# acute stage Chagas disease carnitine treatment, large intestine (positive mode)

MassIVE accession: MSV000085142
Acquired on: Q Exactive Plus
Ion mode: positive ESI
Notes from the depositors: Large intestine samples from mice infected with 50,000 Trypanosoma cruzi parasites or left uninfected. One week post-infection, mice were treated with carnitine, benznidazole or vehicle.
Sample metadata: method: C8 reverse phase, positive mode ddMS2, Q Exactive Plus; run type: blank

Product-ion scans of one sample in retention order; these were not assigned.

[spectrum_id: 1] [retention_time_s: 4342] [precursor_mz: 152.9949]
n	MZ	Relative intensity
1	56.9654	7
2	70.9423	73
3	79.0547	2
4	83.0495	6
5	88.9527	18
6	89.0024	5
7	93.0702	2
8	110.0357	2
9	111.9684	100
10	112.0177	3
11	113.9639	2
12	129.9788	15
13	152.9946	12
END

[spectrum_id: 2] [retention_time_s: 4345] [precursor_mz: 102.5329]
n	MZ	Relative intensity
1	56.9655	100
2	59.0609	4
3	60.0814	2
4	61.0078	12
5	70.0130	33
6	74.0968	3
7	79.0184	41
8	88.0233	4
END

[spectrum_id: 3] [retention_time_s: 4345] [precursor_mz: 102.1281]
n	MZ	Relative intensity
1	56.9655	100
2	61.0079	8
3	70.0131	40
4	79.0183	45
5	88.0235	11
6	102.1279	14
END

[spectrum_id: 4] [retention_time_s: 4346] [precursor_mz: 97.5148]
n	MZ	Relative intensity
1	56.0502	12
2	56.9655	100
3	57.0454	2
4	69.0452	7
5	70.0657	12
6	80.0500	5
END

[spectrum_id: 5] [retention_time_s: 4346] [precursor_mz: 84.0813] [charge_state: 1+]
n	MZ	Relative intensity
1	55.0549	2
2	56.0502	21
3	57.0535	1
4	67.0547	2
5	84.0811	100
END

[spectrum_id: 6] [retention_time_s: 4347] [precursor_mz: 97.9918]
n	MZ	Relative intensity
1	56.0501	2
2	56.9654	100
3	70.0657	8
END

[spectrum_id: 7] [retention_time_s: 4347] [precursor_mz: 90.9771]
n	MZ	Relative intensity
1	65.0390	37
2	70.0892	49
3	73.0845	100
END

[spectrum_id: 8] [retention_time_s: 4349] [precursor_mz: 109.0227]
n	MZ	Relative intensity
1	67.0547	3
2	67.9958	3
3	70.9422	4
4	74.9980	2
5	77.0016	52
6	82.0656	4
7	86.0067	100
8	87.0043	2
9	88.9527	3
10	89.0088	2
11	95.0120	4
12	98.0135	4
13	109.0225	6
END

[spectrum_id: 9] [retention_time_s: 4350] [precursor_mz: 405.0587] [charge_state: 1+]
n	MZ	Relative intensity
1	56.9655	5
2	64.9780	21
3	69.0341	8
4	127.9795	14
5	131.9737	16
6	132.9583	16
7	155.9743	17
8	173.9845	93
9	181.9893	7
10	197.0007	14
11	197.9844	24
12	200.9524	6
13	215.9951	100
14	225.9799	5
15	227.9950	8
16	234.0049	28
17	239.9959	5
18	267.9888	5
19	276.0148	67
20	286.0011	7
21	294.0252	6
22	317.0444	6
23	323.2249	6
24	341.2346	19
25	346.0200	33
26	364.0324	7
27	382.0427	14
28	405.0577	6
END

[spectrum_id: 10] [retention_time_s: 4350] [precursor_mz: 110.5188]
n	MZ	Relative intensity
1	68.9937	3
2	72.9375	7
3	77.9992	61
4	78.9992	6
5	87.0043	100
6	88.0045	27
7	90.9481	5
8	96.0095	6
9	97.0096	6
10	99.0136	4
END

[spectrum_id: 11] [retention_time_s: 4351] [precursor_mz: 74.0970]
n	MZ	Relative intensity
1	56.0502	52
2	57.0341	21
3	57.0454	4
4	70.0656	1
5	74.0969	100
END

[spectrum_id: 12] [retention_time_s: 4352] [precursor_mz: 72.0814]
n	MZ	Relative intensity
1	53.0393	2
2	55.0185	2
3	55.0549	36
4	56.0501	3
5	57.0579	10
6	70.0656	2
7	72.0813	100
END

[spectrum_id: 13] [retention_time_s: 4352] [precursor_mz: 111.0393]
n	MZ	Relative intensity
1	56.9654	8
2	60.0449	3
3	77.9991	6
4	78.9994	18
5	79.0184	5
6	87.0045	12
7	88.0045	100
8	97.0098	22
9	99.0135	4
END

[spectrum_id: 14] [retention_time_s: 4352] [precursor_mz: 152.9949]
n	MZ	Relative intensity
1	56.9654	7
2	70.9423	72
3	79.0546	2
4	83.0496	5
5	88.9527	18
6	89.0023	5
7	93.0701	2
8	111.9684	100
9	112.0179	3
10	113.9639	3
11	129.9788	14
12	152.9947	13
END

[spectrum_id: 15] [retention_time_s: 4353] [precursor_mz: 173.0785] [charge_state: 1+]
n	MZ	Relative intensity
1	55.0548	2
2	56.9655	13
3	57.0340	1
4	60.0562	1
5	67.0547	1
6	69.0340	1
7	70.0657	1
8	71.0496	2
9	72.9376	5
10	86.0603	1
11	86.0969	13
12	90.9035	44
13	97.9915	2
14	100.0759	1
15	108.9137	2
16	113.9635	8
17	117.0699	2
18	121.0410	3
19	128.0702	1
20	129.0378	2
21	130.0466	2
22	131.9297	47
23	131.9743	12
24	132.1016	2
25	149.9402	30
26	153.0805	1
27	154.9896	2
28	173.0784	100
END

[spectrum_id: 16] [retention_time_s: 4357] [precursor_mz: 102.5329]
n	MZ	Relative intensity
1	56.9654	100
2	59.0610	4
3	61.0078	8
4	70.0131	38
5	74.0970	3
6	79.0183	37
7	88.0234	5
END

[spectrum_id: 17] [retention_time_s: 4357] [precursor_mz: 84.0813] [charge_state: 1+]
n	MZ	Relative intensity
1	55.0549	2
2	56.0501	21
3	57.0535	1
4	67.0548	2
5	82.0656	1
6	84.0811	100
END

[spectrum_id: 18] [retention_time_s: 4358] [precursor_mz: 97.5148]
n	MZ	Relative intensity
1	56.0502	10
2	56.9654	100
3	69.0453	6
4	70.0656	9
5	80.0500	4
END

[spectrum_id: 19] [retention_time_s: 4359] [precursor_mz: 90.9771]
n	MZ	Relative intensity
1	65.0392	37
2	69.8883	58
3	73.0846	100
4	76.0663	11
END

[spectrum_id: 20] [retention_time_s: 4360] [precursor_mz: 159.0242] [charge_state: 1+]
n	MZ	Relative intensity
1	56.9654	11
2	58.9611	35
3	59.9310	3
4	70.0903	5
5	72.0813	5
6	76.9334	55
7	90.9769	19
8	94.9438	16
9	97.9915	42
10	106.0417	5
11	113.9638	3
12	115.0467	9
13	116.0020	33
14	117.9595	100
15	117.9975	10
16	118.9674	4
17	134.0124	12
18	135.9702	10
19	136.0079	14
20	139.0177	8
21	157.0283	4
22	159.0247	4
END

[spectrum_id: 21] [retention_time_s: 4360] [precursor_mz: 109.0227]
n	MZ	Relative intensity
1	67.0548	3
2	67.9963	2
3	70.9422	3
4	74.9982	3
5	77.0015	51
6	82.0656	4
7	86.0067	100
8	88.9528	2
9	95.0120	5
10	98.0133	4
11	109.0225	6
END

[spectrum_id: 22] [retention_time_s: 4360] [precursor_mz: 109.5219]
n	MZ	Relative intensity
1	68.9938	3
2	72.9377	4
3	77.9992	62
4	86.0068	5
5	87.0044	100
6	90.9483	3
7	96.0095	4
END

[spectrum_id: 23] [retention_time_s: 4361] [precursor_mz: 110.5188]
n	MZ	Relative intensity
1	68.9937	2
2	72.9376	6
3	77.9992	54
4	78.9994	5
5	87.0044	100
6	88.0046	30
7	90.9482	3
8	96.0097	4
9	97.0099	4
END

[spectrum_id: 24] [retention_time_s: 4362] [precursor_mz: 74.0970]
n	MZ	Relative intensity
1	56.0501	52
2	57.0341	21
3	57.0454	3
4	70.0656	1
5	74.0969	100
END

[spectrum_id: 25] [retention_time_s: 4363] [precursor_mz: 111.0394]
n	MZ	Relative intensity
1	56.9654	7
2	60.0449	4
3	70.0654	3
4	77.9992	7
5	78.9994	18
6	79.0182	5
7	87.0043	14
8	88.0045	100
9	97.0098	25
10	99.0133	4
END

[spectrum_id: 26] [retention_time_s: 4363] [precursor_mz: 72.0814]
n	MZ	Relative intensity
1	53.0392	1
2	55.0186	1
3	55.0549	35
4	56.0501	2
5	57.0579	11
6	70.0656	1
7	72.0812	100
END

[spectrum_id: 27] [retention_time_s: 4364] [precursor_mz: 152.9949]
n	MZ	Relative intensity
1	56.9654	6
2	70.9423	71
3	83.0495	6
4	88.9527	18
5	89.0023	5
6	111.9684	100
7	112.0177	3
8	112.0868	2
9	113.9638	3
10	129.9789	13
11	152.9946	12
END

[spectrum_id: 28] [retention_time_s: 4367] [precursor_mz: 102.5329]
n	MZ	Relative intensity
1	56.9654	100
2	59.0611	2
3	60.0814	2
4	61.0079	8
5	70.0131	36
6	79.0182	32
7	88.0236	5
END

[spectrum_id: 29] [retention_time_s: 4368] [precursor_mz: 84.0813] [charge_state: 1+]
n	MZ	Relative intensity
1	55.0549	2
2	56.0501	21
3	67.0548	2
4	82.0656	1
5	84.0811	100
END

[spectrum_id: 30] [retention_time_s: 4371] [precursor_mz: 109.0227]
n	MZ	Relative intensity
1	67.0547	2
2	70.9422	4
3	77.0015	50
4	82.0655	5
5	86.0067	100
6	88.9527	4
7	95.0119	6
8	98.0137	4
9	109.0224	5
END

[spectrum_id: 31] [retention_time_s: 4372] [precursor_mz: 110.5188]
n	MZ	Relative intensity
1	72.9375	5
2	77.9992	55
3	78.9993	3
4	87.0043	100
5	88.0045	32
6	90.9482	4
7	96.0096	5
8	97.0099	3
9	99.0129	3
END

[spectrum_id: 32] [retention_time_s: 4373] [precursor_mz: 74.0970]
n	MZ	Relative intensity
1	56.0501	50
2	57.0341	19
3	57.0454	3
4	70.0656	1
5	74.0969	100
END

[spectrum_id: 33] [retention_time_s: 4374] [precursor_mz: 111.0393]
n	MZ	Relative intensity
1	56.9655	7
2	60.0449	3
3	77.9990	7
4	78.9992	15
5	79.0183	4
6	87.0043	14
7	88.0045	100
8	90.0080	3
9	97.0097	21
10	99.0130	3
END

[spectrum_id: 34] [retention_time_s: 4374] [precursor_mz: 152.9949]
n	MZ	Relative intensity
1	56.9655	7
2	70.9423	73
3	79.0547	2
4	83.0495	6
5	88.9527	20
6	89.0023	4
7	93.0700	3
8	111.9684	100
9	112.0179	3
10	113.9639	3
11	129.9789	14
12	152.9948	11
END

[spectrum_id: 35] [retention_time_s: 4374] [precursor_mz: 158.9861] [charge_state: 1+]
n	MZ	Relative intensity
1	56.9655	10
2	58.9611	30
3	72.0813	5
4	76.9334	51
5	90.9770	22
6	94.9438	14
7	97.9916	45
8	106.0416	2
9	113.9638	3
10	115.0468	7
11	116.0018	30
12	117.9595	100
13	117.9974	9
14	118.9673	4
15	134.0122	10
16	135.9702	11
17	136.0080	12
18	139.0177	7
19	158.9858	13
END

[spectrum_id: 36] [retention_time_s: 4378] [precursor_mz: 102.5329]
n	MZ	Relative intensity
1	56.9654	100
2	57.0702	2
3	59.0611	6
4	61.0078	8
5	70.0131	37
6	74.0969	2
7	79.0183	51
8	88.0232	8
END

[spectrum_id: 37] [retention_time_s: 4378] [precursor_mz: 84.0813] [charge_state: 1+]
n	MZ	Relative intensity
1	55.0549	2
2	56.0501	21
3	67.0548	2
4	82.0655	1
5	84.0811	100
END

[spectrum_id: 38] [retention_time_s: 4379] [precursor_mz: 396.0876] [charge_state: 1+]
n	MZ	Relative intensity
1	62.9823	23
2	69.9811	15
3	72.9179	2
4	86.9186	2
5	104.0083	13
6	104.9924	44
7	132.9874	11
8	141.0025	2
9	144.0398	8
10	154.9694	2
11	172.0347	10
12	216.0242	34
13	261.0420	3
14	268.0782	5
15	336.0657	100
16	396.0866	51
END

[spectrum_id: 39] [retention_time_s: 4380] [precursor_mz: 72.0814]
n	MZ	Relative intensity
1	53.0393	2
2	55.0185	1
3	55.0549	34
4	56.0501	2
5	57.0579	10
6	70.0657	1
7	72.0812	100
END

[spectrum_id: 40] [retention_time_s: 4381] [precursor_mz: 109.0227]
n	MZ	Relative intensity
1	67.0548	2
2	67.9962	2
3	70.9422	3
4	77.0015	51
5	82.0656	4
6	86.0067	100
7	88.9526	3
8	95.0119	4
9	98.0136	4
10	109.0227	4
END

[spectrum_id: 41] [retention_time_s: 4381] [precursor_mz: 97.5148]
n	MZ	Relative intensity
1	56.0502	14
2	56.9654	100
3	57.0453	2
4	69.0451	6
5	70.0657	13
6	80.0500	2
7	81.0450	2
END

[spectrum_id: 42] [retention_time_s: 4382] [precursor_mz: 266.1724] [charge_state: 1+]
n	MZ	Relative intensity
1	56.9654	13
2	64.9780	4
3	72.9375	12
4	93.0702	4
5	98.9757	4
6	113.9637	5
7	118.9760	3
8	134.0323	6
9	140.8169	3
10	155.9734	6
11	168.2118	3
12	199.0638	3
13	225.0421	4
14	243.0526	12
15	243.0895	6
16	266.1720	100
END

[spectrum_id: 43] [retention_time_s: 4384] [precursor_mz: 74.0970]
n	MZ	Relative intensity
1	56.0501	50
2	57.0341	21
3	57.0453	3
4	70.0656	1
5	74.0969	100
END

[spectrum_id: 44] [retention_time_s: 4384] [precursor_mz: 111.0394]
n	MZ	Relative intensity
1	56.9654	8
2	60.0451	5
3	77.9991	6
4	78.9993	17
5	79.0183	5
6	87.0044	15
7	88.0046	100
8	97.0098	21
9	99.0131	4
END

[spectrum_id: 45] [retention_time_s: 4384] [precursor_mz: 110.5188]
n	MZ	Relative intensity
1	56.9654	3
2	72.9375	7
3	77.9992	56
4	78.9993	6
5	87.0044	100
6	88.0046	31
7	90.9480	4
8	96.0097	2
END

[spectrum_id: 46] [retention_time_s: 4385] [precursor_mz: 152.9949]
n	MZ	Relative intensity
1	56.9654	7
2	70.9423	68
3	83.0495	6
4	88.9527	20
5	89.0024	6
6	93.0701	2
7	111.9684	100
8	113.9637	2
9	129.9788	16
10	152.9947	13
END

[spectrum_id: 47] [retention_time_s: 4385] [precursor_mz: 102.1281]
n	MZ	Relative intensity
1	56.9654	100
2	61.0078	6
3	70.0131	39
4	79.0183	44
5	88.0234	9
6	102.1279	14
END

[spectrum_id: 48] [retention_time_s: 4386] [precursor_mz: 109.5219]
n	MZ	Relative intensity
1	72.9375	3
2	77.9992	58
3	86.0067	2
4	87.0044	100
5	90.9481	2
6	96.0097	5
END

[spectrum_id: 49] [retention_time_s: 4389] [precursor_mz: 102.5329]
n	MZ	Relative intensity
1	56.9654	100
2	59.0610	8
3	60.0451	2
4	60.0813	2
5	61.0079	3
6	70.0130	37
7	74.0968	2
8	79.0183	53
9	88.0235	9
END

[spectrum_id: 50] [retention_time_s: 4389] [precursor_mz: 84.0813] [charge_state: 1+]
n	MZ	Relative intensity
1	55.0549	2
2	56.0502	20
3	67.0547	2
4	82.0654	1
5	84.0812	100
END

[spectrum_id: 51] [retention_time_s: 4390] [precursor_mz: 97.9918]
n	MZ	Relative intensity
1	56.0500	2
2	56.9654	100
3	57.0453	5
4	70.0656	10
END
